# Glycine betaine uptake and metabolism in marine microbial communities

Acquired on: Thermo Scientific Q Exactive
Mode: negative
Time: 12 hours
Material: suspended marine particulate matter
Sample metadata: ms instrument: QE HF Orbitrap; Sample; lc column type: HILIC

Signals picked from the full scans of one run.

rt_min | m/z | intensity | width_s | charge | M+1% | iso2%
0.56 | 61.017 | 1.2e6 | 4 | - | - | -
0.58 | 60.983 | 1.3e6 | 9 | - | - | -
0.63 | 61.987 | 2.5e6 | 4 | - | - | -
0.66 | 60.983 | 1.2e6 | 7 | - | - | -
0.67 | 60.996 | 6.2e6 | 11 | - | - | -
0.67 | 107.035 | 3.7e6 | 5 | - | - | -
0.67 | 82.040 | 1.7e6 | 5 | - | - | -
0.67 | 145.051 | 1.4e6 | 5 | - | - | -
0.69 | 106.040 | 2.0e7 | 5 | 1 | 5 | -
0.69 | 109.040 | 2.7e6 | 6 | - | - | -
0.69 | 132.056 | 2.2e6 | 6 | - | - | -
0.69 | 120.056 | 1.4e6 | 5 | - | - | -
0.69 | 121.051 | 1.2e6 | 5 | - | - | -
0.69 | 133.051 | 1.1e6 | 5 | - | - | -
0.69 | 130.040 | 1.1e6 | 5 | - | - | -
0.69 | 136.050 | 1.0e6 | 5 | - | - | -
0.71 | 61.987 | 2.7e6 | 5 | - | - | -
0.72 | 61.000 | 1.3e6 | 51 | - | - | -
0.82 | 60.988 | 6.5e6 | 90 | - | - | -
0.84 | 60.983 | 1.3e6 | 8 | - | - | -
0.84 | 249.976 | 1.2e6 | 485 | - | - | -
0.85 | 283.264 | 1.4e6 | 158 | - | - | -
0.88 | 156.011 | 9.4e6 | 500 | 1 | 7 | -
0.88 | 83.024 | 4.2e6 | 5 | - | - | -
0.88 | 82.040 | 2.2e6 | 5 | - | - | -
0.95 | 60.983 | 1.3e6 | 9 | - | - | -
0.96 | 60.996 | 6.3e6 | 72 | - | - | -
0.99 | 92.024 | 1.7e6 | 16 | - | - | -
1.01 | 60.967 | 1.1e6 | 4 | - | - | -
1.04 | 130.040 | 1.9e6 | 11 | - | - | -
1.04 | 171.067 | 1.5e6 | 12 | - | - | -
1.04 | 107.043 | 1.4e6 | 12 | - | - | -
1.04 | 157.051 | 1.3e6 | 7 | - | - | -
1.04 | 90.008 | 1.0e6 | 9 | - | - | -
1.06 | 61.987 | 2.7e6 | 76 | - | - | -
1.06 | 61.001 | 1.3e6 | 10 | - | - | -
1.09 | 106.040 | 2.8e7 | 12 | - | - | -
1.09 | 107.035 | 4.9e6 | 13 | 1 | 5 | -
1.09 | 132.056 | 3.2e6 | 12 | 1 | 7 | 5
1.09 | 65.013 | 2.5e6 | 15 | - | - | -
1.09 | 120.056 | 1.8e6 | 12 | - | - | -
1.09 | 131.035 | 1.6e6 | 6 | - | - | -
1.09 | 121.051 | 1.5e6 | 12 | - | - | -
1.09 | 105.045 | 1.4e6 | 12 | - | - | -
1.09 | 133.051 | 1.2e6 | 12 | - | - | -
1.09 | 163.062 | 1.2e6 | 12 | - | - | -
1.09 | 118.040 | 1.1e6 | 12 | - | - | -
1.09 | 60.983 | 1.1e6 | 7 | - | - | -
1.09 | 159.067 | 1.1e6 | 12 | - | - | -
1.09 | 186.078 | 1.0e6 | 12 | - | - | -
1.14 | 109.040 | 3.7e6 | 12 | - | - | -
1.14 | 91.029 | 3.0e6 | 12 | - | - | -
1.14 | 82.040 | 2.6e6 | 12 | - | - | -
1.14 | 145.051 | 2.4e6 | 7 | - | - | -
1.14 | 136.051 | 1.3e6 | 12 | - | - | -
1.14 | 68.013 | 1.2e6 | 12 | - | - | -
1.14 | 148.051 | 1.2e6 | 12 | - | - | -
1.14 | 123.055 | 1.0e6 | 13 | - | - | -
1.18 | 94.979 | 1.9e6 | 51 | - | - | -
1.18 | 60.967 | 1.4e6 | 4 | - | - | -
1.23 | 60.983 | 1.3e6 | 13 | - | - | -
1.34 | 60.983 | 1.1e6 | 8 | - | - | -
1.40 | 82.040 | 1.8e6 | 6 | - | - | -
1.40 | 65.013 | 1.7e6 | 6 | - | - | -
1.40 | 61.001 | 1.3e6 | 9 | - | - | -
1.46 | 60.983 | 1.3e6 | 22 | - | - | -
1.48 | 94.979 | 1.9e6 | 20 | - | - | -
1.63 | 61.001 | 1.3e6 | 21 | - | - | -
1.67 | 83.024 | 3.0e6 | 11 | - | - | -
1.67 | 82.040 | 1.8e6 | 11 | - | - | -
1.67 | 65.013 | 1.8e6 | 9 | - | - | -
1.70 | 60.967 | 1.4e6 | 5 | - | - | -
1.71 | 60.983 | 1.4e6 | 9 | - | - | -
1.74 | 130.040 | 1.1e6 | 6 | - | - | -
1.81 | 94.979 | 2.0e6 | 6 | - | - | -
1.92 | 106.040 | 1.2e7 | 9 | - | - | -
1.92 | 82.040 | 1.4e6 | 8 | - | - | -
1.92 | 92.024 | 1.2e6 | 5 | - | - | -
1.96 | 61.001 | 1.2e6 | 6 | - | - | -
1.98 | 60.983 | 1.4e6 | 16 | - | - | -
2.01 | 157.122 | 3.2e6 | 8 | 1 | 11 | -
2.03 | 94.979 | 2.0e6 | 20 | - | - | -
2.03 | 61.000 | 1.5e6 | 75 | - | - | -
2.07 | 116.927 | 2.4e6 | 15 | - | - | -
2.10 | 143.107 | 3.1e6 | 8 | 1 | 8 | -
2.12 | 60.983 | 1.4e6 | 16 | - | - | -
2.13 | 166.053 | 1.1e6 | 442 | - | - | -
2.15 | 106.040 | 1.8e7 | 4 | 1 | 5 | -
2.15 | 107.035 | 3.5e6 | 3 | - | - | -
2.15 | 109.040 | 2.5e6 | 5 | 1 | 7 | -
2.15 | 65.013 | 2.3e6 | 4 | - | - | -
2.15 | 82.040 | 2.1e6 | 4 | - | - | -
2.15 | 145.051 | 1.6e6 | 5 | - | - | -
2.15 | 92.024 | 1.4e6 | 4 | - | - | -
2.17 | 120.056 | 1.1e6 | 6 | - | - | -
2.21 | 61.987 | 2.5e6 | 11 | - | - | -
2.23 | 129.091 | 1.7e6 | 7 | - | - | -
2.24 | 60.988 | 6.4e6 | 19 | - | - | -
2.32 | 83.024 | 2.7e6 | 5 | - | - | -
2.32 | 82.040 | 1.4e6 | 5 | - | - | -
2.32 | 65.013 | 1.2e6 | 5 | - | - | -
2.34 | 132.056 | 2.1e6 | 11 | - | - | -
2.37 | 60.983 | 1.2e6 | 5 | - | - | -
2.38 | 116.927 | 2.1e6 | 47 | - | - | -
2.44 | 106.040 | 8.6e6 | 4 | - | - | -
2.44 | 115.075 | 6.3e6 | 6 | 1 | 7 | -
2.44 | 132.056 | 1.4e6 | 4 | - | - | -
2.49 | 60.996 | 6.6e6 | 39 | - | - | -
2.57 | 106.040 | 1.2e7 | 6 | 1 | 6 | -
2.57 | 107.035 | 2.2e6 | 6 | - | - | -
2.57 | 132.056 | 1.7e6 | 6 | 1 | 8 | -
2.57 | 91.029 | 1.3e6 | 6 | - | - | -
2.63 | 61.001 | 1.1e6 | 9 | - | - | -
2.66 | 94.979 | 2.1e6 | 24 | - | - | -
2.66 | 124.990 | 2.1e6 | 6 | - | - | -
2.66 | 96.959 | 1.1e6 | 5 | - | - | -
2.67 | 91.021 | 8.5e6 | 5 | - | - | -
2.67 | 60.983 | 1.3e6 | 8 | - | - | -
2.69 | 60.988 | 6.5e6 | 23 | - | - | -
2.69 | 101.060 | 3.4e6 | 4 | - | - | -
2.69 | 121.028 | 2.9e6 | 5 | - | - | -
2.69 | 209.045 | 1.3e6 | 3 | - | - | -
2.69 | 237.124 | 1.2e6 | 5 | 1 | 18 | -
2.74 | 106.040 | 1.6e7 | 6 | 1 | 5 | -
2.74 | 107.035 | 3.9e6 | 6 | - | - | -
2.74 | 83.024 | 2.9e6 | 4 | - | - | -
2.74 | 132.056 | 2.3e6 | 6 | - | - | -
2.74 | 109.040 | 2.3e6 | 7 | - | - | -
2.74 | 82.040 | 1.8e6 | 4 | - | - | -
2.74 | 92.024 | 1.5e6 | 4 | - | - | -
2.74 | 145.051 | 1.5e6 | 6 | - | - | -
2.74 | 65.013 | 1.4e6 | 4 | - | - | -
2.74 | 120.056 | 1.3e6 | 6 | - | - | -
2.74 | 121.051 | 1.0e6 | 6 | - | - | -
2.74 | 105.045 | 1.0e6 | 6 | - | - | -
2.75 | 118.040 | 1.0e6 | 5 | - | - | -
2.78 | 171.067 | 1.3e6 | 6 | - | - | -
2.78 | 130.040 | 1.1e6 | 6 | - | - | -
2.81 | 60.983 | 1.3e6 | 6 | - | - | -
2.83 | 60.988 | 6.6e6 | 14 | - | - | -
2.83 | 61.017 | 1.2e6 | 20 | - | - | -
2.91 | 62.996 | 7.7e6 | 237 | - | - | -
2.92 | 60.983 | 1.4e6 | 9 | - | - | -
2.92 | 337.906 | 1.2e6 | 34 | - | - | -
2.97 | 61.987 | 2.4e6 | 8 | - | - | -
3.02 | 60.992 | 6.9e8 | 237 | - | - | -
3.02 | 94.979 | 2.1e6 | 14 | - | - | -
3.05 | 106.040 | 7.3e6 | 7 | - | - | -
3.09 | 61.987 | 2.3e6 | 23 | - | - | -
3.09 | 60.983 | 1.4e6 | 9 | - | - | -
3.15 | 94.979 | 2.2e6 | 8 | - | - | -
3.26 | 94.979 | 2.1e6 | 7 | - | - | -
3.30 | 60.983 | 1.4e6 | 7 | - | - | -
3.36 | 106.040 | 6.7e6 | 5 | - | - | -
3.36 | 107.035 | 1.7e6 | 5 | - | - | -
3.37 | 60.983 | 1.3e6 | 11 | - | - | -
3.48 | 60.996 | 6.8e6 | 49 | - | - | -
3.48 | 129.060 | 4.7e6 | 19 | 1 | 6 | -
3.48 | 61.001 | 1.3e6 | 7 | - | - | -
3.53 | 106.040 | 6.0e6 | 4 | - | - | -
3.53 | 107.035 | 1.3e6 | 4 | - | - | -
3.61 | 60.008 | 2.4e6 | 53 | - | - | -
3.64 | 60.983 | 1.4e6 | 7 | - | - | -
3.67 | 61.987 | 2.4e6 | 23 | - | - | -
3.69 | 60.988 | 6.9e6 | 113 | - | - | -
3.69 | 60.967 | 1.6e6 | 5 | - | - | -
3.70 | 61.017 | 1.1e6 | 7 | - | - | -
3.72 | 106.040 | 1.9e7 | 4 | 1 | 5 | -
3.72 | 83.024 | 4.1e6 | 4 | - | - | -
3.72 | 107.035 | 4.0e6 | 4 | - | - | -
3.72 | 109.039 | 3.1e6 | 4 | - | - | -
3.72 | 82.040 | 2.5e6 | 4 | - | - | -
3.72 | 65.013 | 2.4e6 | 4 | - | - | -
3.72 | 91.029 | 2.0e6 | 4 | - | - | -
3.72 | 92.024 | 1.9e6 | 5 | - | - | -
3.72 | 132.056 | 1.9e6 | 4 | - | - | -
3.72 | 145.051 | 1.7e6 | 4 | - | - | -
3.72 | 136.050 | 1.1e6 | 6 | - | - | -
3.72 | 120.056 | 1.1e6 | 5 | - | - | -
3.72 | 123.055 | 1.0e6 | 5 | - | - | -
3.72 | 163.061 | 1.0e6 | 4 | - | - | -
3.72 | 68.013 | 1.0e6 | 7 | - | - | -
3.72 | 130.040 | 1.0e6 | 5 | - | - | -
3.76 | 60.983 | 1.2e6 | 4 | - | - | -
3.81 | 60.967 | 1.2e6 | 8 | - | - | -
3.82 | 248.973 | 4.8e7 | 514 | - | - | -
3.84 | 61.001 | 1.3e6 | 30 | - | - | -
3.87 | 91.029 | 1.2e6 | 5 | - | - | -
3.89 | 106.040 | 1.2e7 | 5 | 1 | 6 | -
3.89 | 107.035 | 2.4e6 | 5 | - | - | -
3.89 | 132.056 | 1.6e6 | 4 | - | - | -
3.89 | 121.051 | 1.0e6 | 4 | - | - | -
3.93 | 60.996 | 7.2e6 | 35 | - | - | -
3.98 | 132.056 | 1.4e6 | 5 | - | - | -
3.98 | 120.056 | 1.1e6 | 4 | - | - | -
3.98 | 130.040 | 1.0e6 | 4 | - | - | -
4.01 | 126.904 | 1.8e6 | 14 | - | - | -
4.07 | 61.995 | 8.6e6 | 4 | - | - | -
4.10 | 60.983 | 1.2e6 | 19 | - | - | -
4.14 | 60.967 | 1.1e6 | 6 | - | - | -
4.18 | 61.987 | 1.3e7 | 14 | - | - | -
4.20 | 114.019 | 1.6e6 | 15 | - | - | -
4.24 | 115.025 | 3.0e6 | 9 | - | - | -
4.26 | 61.995 | 1.1e7 | 52 | - | - | -
4.31 | 61.001 | 1.4e6 | 7 | - | - | -
4.32 | 106.040 | 1.1e7 | 8 | 1 | 5 | -
4.32 | 94.979 | 2.6e6 | 69 | - | - | -
4.32 | 107.035 | 2.6e6 | 7 | - | - | -
4.32 | 120.056 | 1.0e6 | 4 | - | - | -
4.37 | 83.024 | 3.7e6 | 4 | - | - | -
4.37 | 109.040 | 1.9e6 | 8 | - | - | -
4.37 | 82.040 | 1.3e6 | 4 | - | - | -
4.37 | 145.051 | 1.1e6 | 7 | - | - | -
4.46 | 107.035 | 3.1e6 | 4 | - | - | -
4.46 | 145.051 | 1.2e6 | 4 | - | - | -
4.46 | 61.017 | 1.2e6 | 14 | - | - | -
4.46 | 120.056 | 1.1e6 | 4 | - | - | -
4.48 | 60.967 | 1.3e6 | 15 | - | - | -
4.56 | 106.040 | 1.7e7 | 4 | 1 | 5 | -
4.56 | 132.056 | 2.1e6 | 4 | - | - | -
4.56 | 91.029 | 1.5e6 | 6 | - | - | -
4.56 | 120.056 | 1.3e6 | 4 | - | - | -
4.56 | 130.040 | 1.2e6 | 5 | - | - | -
4.59 | 71.013 | 1.0e6 | 47 | - | - | -
4.65 | 60.992 | 7.0e8 | 52 | - | - | -
4.66 | 62.996 | 8.1e6 | 52 | - | - | -
4.70 | 60.983 | 1.5e6 | 8 | - | - | -
4.74 | 179.087 | 2.4e6 | 44 | 1 | 10 | -
4.77 | 132.056 | 1.5e6 | 4 | - | - | -
4.77 | 82.040 | 1.5e6 | 4 | - | - | -
4.82 | 61.987 | 2.4e6 | 16 | - | - | -
4.84 | 60.996 | 6.9e6 | 70 | - | - | -
4.85 | 61.000 | 1.4e6 | 36 | - | - | -
4.85 | 60.967 | 1.3e6 | 8 | - | - | -
4.87 | 61.017 | 1.1e6 | 4 | - | - | -
4.96 | 60.983 | 1.3e6 | 15 | - | - | -
4.98 | 106.040 | 1.8e7 | 7 | 1 | 5 | -
4.98 | 145.051 | 1.5e6 | 6 | - | - | -
4.98 | 82.040 | 1.4e6 | 5 | - | - | -
4.98 | 65.013 | 1.2e6 | 5 | - | - | -
4.99 | 60.967 | 1.0e6 | 6 | - | - | -
5.01 | 255.233 | 1.5e6 | 409 | - | - | -
5.07 | 107.035 | 2.6e6 | 11 | - | - | -
5.07 | 83.024 | 2.4e6 | 5 | - | - | -
5.07 | 109.040 | 2.3e6 | 4 | - | - | -
5.07 | 82.040 | 1.6e6 | 4 | - | - | -
5.07 | 132.056 | 1.5e6 | 4 | - | - | -
5.07 | 91.029 | 1.5e6 | 4 | - | - | -
5.07 | 145.051 | 1.4e6 | 4 | - | - | -
5.07 | 120.056 | 1.1e6 | 4 | - | - | -
5.07 | 65.013 | 1.1e6 | 4 | - | - | -
5.12 | 60.988 | 6.9e6 | 10 | - | - | -
5.19 | 60.983 | 1.4e6 | 13 | - | - | -
5.21 | 62.996 | 7.7e6 | 127 | - | - | -
5.23 | 60.967 | 1.3e6 | 10 | - | - | -
5.26 | 107.035 | 3.3e6 | 6 | - | - | -
5.26 | 132.056 | 2.0e6 | 6 | - | - | -
5.26 | 145.051 | 1.4e6 | 5 | - | - | -
5.26 | 120.056 | 1.1e6 | 5 | - | - | -
5.26 | 61.017 | 1.0e6 | 11 | - | - | -
5.29 | 61.995 | 1.0e7 | 127 | - | - | -
5.29 | 94.979 | 3.5e6 | 163 | - | - | -
5.38 | 60.992 | 6.7e8 | 128 | - | - | -
5.42 | 60.967 | 1.4e6 | 8 | - | - | -
5.44 | 136.040 | 4.6e6 | 22 | - | - | -
5.46 | 60.983 | 1.3e6 | 7 | - | - | -
5.55 | 60.988 | 6.9e6 | 44 | - | - | -
5.57 | 60.983 | 1.3e6 | 16 | - | - | -
5.77 | 60.996 | 6.1e6 | 55 | - | - | -
5.77 | 61.987 | 2.4e6 | 38 | - | - | -
5.85 | 60.983 | 1.4e6 | 22 | - | - | -
5.86 | 106.040 | 5.6e6 | 3 | - | - | -
5.88 | 61.987 | 2.2e6 | 5 | - | - | -
5.88 | 60.967 | 1.0e6 | 7 | - | - | -
5.92 | 106.040 | 3.0e7 | 3 | 1 | 5 | -
5.92 | 107.035 | 5.5e6 | 4 | - | - | -
5.92 | 132.056 | 3.7e6 | 4 | - | - | -
5.92 | 109.039 | 3.5e6 | 5 | - | - | -
5.92 | 83.024 | 3.2e6 | 9 | - | - | -
5.92 | 91.029 | 3.1e6 | 5 | - | - | -
5.92 | 145.051 | 2.5e6 | 4 | - | - | -
5.92 | 130.040 | 2.0e6 | 4 | - | - | -
5.92 | 120.055 | 1.9e6 | 4 | - | - | -
5.92 | 171.067 | 1.8e6 | 6 | - | - | -
5.92 | 65.013 | 1.7e6 | 6 | - | - | -
5.92 | 92.024 | 1.7e6 | 6 | - | - | -
5.92 | 131.035 | 1.6e6 | 8 | - | - | -
5.92 | 121.051 | 1.5e6 | 5 | - | - | -
5.92 | 105.045 | 1.4e6 | 6 | - | - | -
5.92 | 163.062 | 1.4e6 | 7 | - | - | -
5.92 | 136.050 | 1.4e6 | 7 | - | - | -
5.92 | 133.051 | 1.3e6 | 7 | - | - | -
5.92 | 118.040 | 1.3e6 | 5 | - | - | -
5.92 | 157.051 | 1.2e6 | 6 | - | - | -
5.92 | 147.067 | 1.2e6 | 5 | - | - | -
5.92 | 186.078 | 1.2e6 | 6 | - | - | -
5.92 | 159.067 | 1.1e6 | 8 | - | - | -
5.92 | 148.051 | 1.1e6 | 7 | - | - | -
5.92 | 150.066 | 1.1e6 | 7 | - | - | -
5.92 | 123.055 | 1.1e6 | 6 | - | - | -
5.94 | 82.040 | 1.7e6 | 6 | - | - | -
6.05 | 61.987 | 2.2e6 | 4 | - | - | -
6.06 | 106.040 | 7.0e6 | 12 | - | - | -
6.08 | 61.001 | 1.2e6 | 27 | - | - | -
6.11 | 60.983 | 1.1e6 | 7 | - | - | -
6.13 | 61.987 | 2.3e6 | 5 | - | - | -
6.23 | 61.987 | 2.3e6 | 8 | - | - | -
6.37 | 106.040 | 9.2e6 | 8 | 1 | 5 | -
6.37 | 107.035 | 1.9e6 | 8 | - | - | -
6.37 | 132.056 | 1.2e6 | 7 | - | - | -
6.51 | 107.035 | 2.0e6 | 5 | - | - | -
6.54 | 60.983 | 1.0e6 | 18 | - | - | -
6.56 | 60.988 | 5.2e6 | 43 | - | - | -
6.57 | 106.040 | 1.2e7 | 7 | 1 | 5 | -
6.57 | 120.056 | 1.0e6 | 7 | - | - | -
6.59 | 61.987 | 2.3e6 | 9 | - | - | -
6.65 | 60.967 | 1.1e6 | 8 | - | - | -
6.73 | 107.035 | 1.8e6 | 7 | - | - | -
6.73 | 109.040 | 1.4e6 | 7 | - | - | -
6.73 | 132.056 | 1.1e6 | 6 | - | - | -
6.75 | 106.040 | 9.3e6 | 6 | 1 | 5 | -
6.75 | 83.024 | 2.2e6 | 8 | - | - | -
6.79 | 61.987 | 2.6e6 | 8 | - | - | -
6.82 | 60.996 | 4.0e6 | 25 | - | - | -
7.08 | 107.035 | 1.8e6 | 6 | - | - | -
7.22 | 124.990 | 4.8e6 | 49 | - | - | -
7.33 | 61.987 | 2.8e6 | 6 | - | - | -
7.33 | 107.035 | 1.6e6 | 16 | - | - | -
7.53 | 128.034 | 1.8e6 | 17 | - | - | -
7.61 | 80.916 | 5.9e7 | 16 | - | - | -
7.61 | 78.918 | 4.9e7 | 16 | - | - | -
7.61 | 140.918 | 5.4e6 | 20 | 1 | 2 | 107
7.62 | 302.682 | 1.3e6 | 29 | - | - | -
7.65 | 180.841 | 2.0e6 | 23 | - | - | -
7.65 | 178.843 | 2.0e6 | 23 | - | - | -
7.67 | 306.678 | 1.3e6 | 30 | - | - | -
7.70 | 303.681 | 1.6e6 | 31 | - | - | -
7.73 | 61.001 | 1.1e6 | 6 | - | - | -
7.74 | 182.824 | 1.7e6 | 24 | - | - | -
7.81 | 304.680 | 1.8e6 | 32 | - | - | -
7.87 | 60.983 | 1.4e6 | 17 | - | - | -
7.96 | 60.988 | 6.2e6 | 52 | - | - | -
7.96 | 61.000 | 1.3e6 | 18 | - | - | -
7.97 | 60.996 | 6.1e6 | 27 | - | - | -
7.99 | 60.967 | 1.2e6 | 13 | - | - | -
8.00 | 106.040 | 5.5e6 | 6 | - | - | -
8.00 | 83.024 | 1.6e6 | 5 | - | - | -
8.00 | 107.035 | 1.2e6 | 7 | - | - | -
8.05 | 60.983 | 1.3e6 | 15 | - | - | -
8.08 | 94.979 | 2.9e6 | 33 | - | - | -
8.10 | 60.008 | 2.7e6 | 56 | - | - | -
8.11 | 60.996 | 6.4e6 | 6 | - | - | -
8.11 | 80.964 | 1.1e6 | 57 | - | - | -
8.20 | 60.983 | 1.2e6 | 23 | - | - | -
8.23 | 60.967 | 1.3e6 | 8 | - | - | -
8.25 | 61.000 | 1.2e6 | 29 | - | - | -
8.26 | 96.969 | 2.0e6 | 6 | - | - | -
8.26 | 170.832 | 1.6e6 | 24 | - | - | -
8.26 | 168.835 | 1.1e6 | 22 | - | - | -
8.26 | 169.833 | 1.0e6 | 19 | - | - | -
8.31 | 106.040 | 1.1e7 | 5 | 1 | 6 | -
8.31 | 107.035 | 2.5e6 | 5 | - | - | -
8.31 | 132.056 | 2.4e6 | 5 | 1 | 7 | -
8.31 | 109.040 | 1.5e6 | 11 | - | - | -
8.31 | 145.051 | 1.3e6 | 5 | - | - | -
8.31 | 91.029 | 1.3e6 | 5 | - | - | -
8.33 | 60.996 | 5.7e6 | 32 | - | - | -
8.38 | 134.894 | 2.8e6 | 40 | - | - | -
8.50 | 92.927 | 1.3e6 | 16 | - | - | -
8.63 | 94.924 | 1.2e6 | 23 | - | - | -
8.64 | 92.927 | 1.7e6 | 65 | - | - | -
8.69 | 106.040 | 5.4e6 | 7 | - | - | -
8.69 | 107.035 | 1.1e6 | 7 | - | - | -
8.74 | 153.039 | 1.6e6 | 14 | - | - | -
8.74 | 94.924 | 1.1e6 | 29 | - | - | -
8.80 | 61.987 | 1.5e6 | 6 | - | - | -
8.86 | 155.001 | 2.1e6 | 45 | - | - | -
8.90 | 61.987 | 1.7e6 | 9 | - | - | -
8.97 | 106.040 | 4.8e6 | 9 | - | - | -
9.11 | 60.988 | 2.2e6 | 24 | - | - | -
9.14 | 61.987 | 1.8e6 | 15 | - | - | -
9.30 | 61.987 | 1.9e6 | 6 | - | - | -
9.37 | 70.945 | 1.8e6 | 25 | - | - | -
9.40 | 72.942 | 1.4e6 | 24 | - | - | -
9.42 | 61.987 | 2.0e6 | 8 | - | - | -
9.48 | 98.966 | 4.8e6 | 66 | - | - | -
9.50 | 96.969 | 1.2e7 | 66 | - | - | -
9.53 | 154.017 | 2.8e6 | 11 | 1 | 3 | -
9.53 | 167.012 | 2.0e6 | 13 | - | - | -
9.54 | 94.924 | 1.1e6 | 20 | - | - | -
9.56 | 130.888 | 5.3e6 | 8 | 1 | 11 | 42
9.56 | 128.891 | 4.5e6 | 8 | 1 | 12 | -
9.58 | 155.910 | 1.1e6 | 5 | 1 | 14 | 75
9.61 | 134.894 | 2.5e6 | 9 | - | - | -
9.61 | 170.832 | 2.2e6 | 7 | - | - | -
9.61 | 168.835 | 1.4e6 | 7 | - | - | -
9.61 | 172.829 | 1.3e6 | 7 | - | - | -
9.61 | 60.967 | 1.2e6 | 14 | - | - | -
9.61 | 61.016 | 1.2e6 | 5 | - | - | -
9.63 | 61.001 | 1.2e6 | 10 | - | - | -
